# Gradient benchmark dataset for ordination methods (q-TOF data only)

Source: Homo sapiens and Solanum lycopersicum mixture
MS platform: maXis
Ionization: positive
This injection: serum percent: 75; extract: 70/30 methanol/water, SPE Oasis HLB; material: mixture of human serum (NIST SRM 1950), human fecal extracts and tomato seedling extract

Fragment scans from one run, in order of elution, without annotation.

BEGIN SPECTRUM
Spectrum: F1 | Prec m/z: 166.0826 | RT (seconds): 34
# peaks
peak_mz=120.080; i=100
peak_mz=103.053; i=86
peak_mz=121.083; i=18
peak_mz=104.056; i=10
peak_mz=107.044; i=8
peak_mz=91.052; i=7
peak_mz=93.066; i=4
peak_mz=118.062; i=4
peak_mz=94.066; i=3
peak_mz=119.072; i=3
END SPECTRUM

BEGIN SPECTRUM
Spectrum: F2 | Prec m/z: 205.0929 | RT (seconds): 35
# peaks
peak_mz=118.063; i=100
peak_mz=146.058; i=52
peak_mz=143.072; i=47
peak_mz=144.080; i=47
peak_mz=132.078; i=30
peak_mz=115.052; i=25
peak_mz=142.063; i=24
peak_mz=117.054; i=19
peak_mz=130.063; i=16
peak_mz=170.059; i=14
END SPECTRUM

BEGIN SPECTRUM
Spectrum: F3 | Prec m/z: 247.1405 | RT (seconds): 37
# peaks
peak_mz=146.059; i=100
peak_mz=118.064; i=57
peak_mz=144.079; i=39
peak_mz=188.070; i=30
peak_mz=143.073; i=15
peak_mz=170.059; i=15
peak_mz=147.060; i=9
peak_mz=142.065; i=9
peak_mz=117.069; i=7
peak_mz=115.052; i=7
END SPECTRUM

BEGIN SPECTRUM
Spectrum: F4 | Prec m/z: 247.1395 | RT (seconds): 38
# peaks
peak_mz=146.059; i=100
peak_mz=118.063; i=74
peak_mz=144.080; i=41
peak_mz=143.072; i=30
peak_mz=188.069; i=26
peak_mz=170.058; i=21
peak_mz=147.062; i=12
peak_mz=142.065; i=7
peak_mz=115.052; i=6
peak_mz=119.067; i=6
END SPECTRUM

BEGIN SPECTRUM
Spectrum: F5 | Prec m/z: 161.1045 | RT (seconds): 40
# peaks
peak_mz=144.080; i=100
peak_mz=143.073; i=60
peak_mz=115.054; i=39
peak_mz=117.066; i=20
peak_mz=155.059; i=11
peak_mz=145.082; i=10
peak_mz=127.052; i=8
peak_mz=91.052; i=7
peak_mz=134.060; i=6
peak_mz=128.051; i=6
END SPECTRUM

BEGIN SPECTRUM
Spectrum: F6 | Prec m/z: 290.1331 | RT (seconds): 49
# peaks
peak_mz=168.100; i=100
peak_mz=105.032; i=30
peak_mz=272.122; i=12
peak_mz=169.107; i=9
peak_mz=145.046; i=7
peak_mz=124.113; i=7
peak_mz=150.090; i=7
peak_mz=119.051; i=6
peak_mz=106.033; i=5
peak_mz=187.054; i=4
END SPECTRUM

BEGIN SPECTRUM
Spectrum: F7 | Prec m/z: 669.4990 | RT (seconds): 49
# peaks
peak_mz=622.029; i=100
peak_mz=602.022; i=34
peak_mz=623.027; i=22
peak_mz=539.999; i=21
peak_mz=477.988; i=12
peak_mz=582.026; i=12
peak_mz=519.994; i=8
peak_mz=579.164; i=6
peak_mz=520.028; i=6
peak_mz=455.988; i=6
END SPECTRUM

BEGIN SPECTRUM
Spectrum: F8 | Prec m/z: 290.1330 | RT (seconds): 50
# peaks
peak_mz=168.101; i=100
peak_mz=105.032; i=41
peak_mz=150.090; i=16
peak_mz=169.104; i=10
peak_mz=119.047; i=9
peak_mz=122.094; i=5
peak_mz=91.052; i=5
peak_mz=272.127; i=4
peak_mz=124.111; i=4
peak_mz=135.067; i=3
END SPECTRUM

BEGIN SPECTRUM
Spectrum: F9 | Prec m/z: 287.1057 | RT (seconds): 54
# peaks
peak_mz=168.102; i=100
peak_mz=105.030; i=26
peak_mz=119.048; i=17
peak_mz=122.094; i=8
peak_mz=172.084; i=7
peak_mz=91.052; i=7
peak_mz=216.113; i=5
peak_mz=272.130; i=5
peak_mz=150.093; i=4
peak_mz=100.073; i=4
END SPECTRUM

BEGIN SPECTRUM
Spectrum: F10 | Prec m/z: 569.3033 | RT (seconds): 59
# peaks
peak_mz=569.314; i=100
END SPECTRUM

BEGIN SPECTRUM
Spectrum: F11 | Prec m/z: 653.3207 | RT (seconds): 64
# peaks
peak_mz=136.074; i=100
peak_mz=355.181; i=83
peak_mz=622.031; i=82
peak_mz=603.021; i=76
peak_mz=602.023; i=69
peak_mz=623.024; i=65
END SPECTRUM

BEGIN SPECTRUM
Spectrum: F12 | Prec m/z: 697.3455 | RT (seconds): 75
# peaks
peak_mz=622.024; i=100
peak_mz=151.982; i=69
peak_mz=155.063; i=57
peak_mz=477.991; i=56
peak_mz=107.050; i=54
peak_mz=337.208; i=45
END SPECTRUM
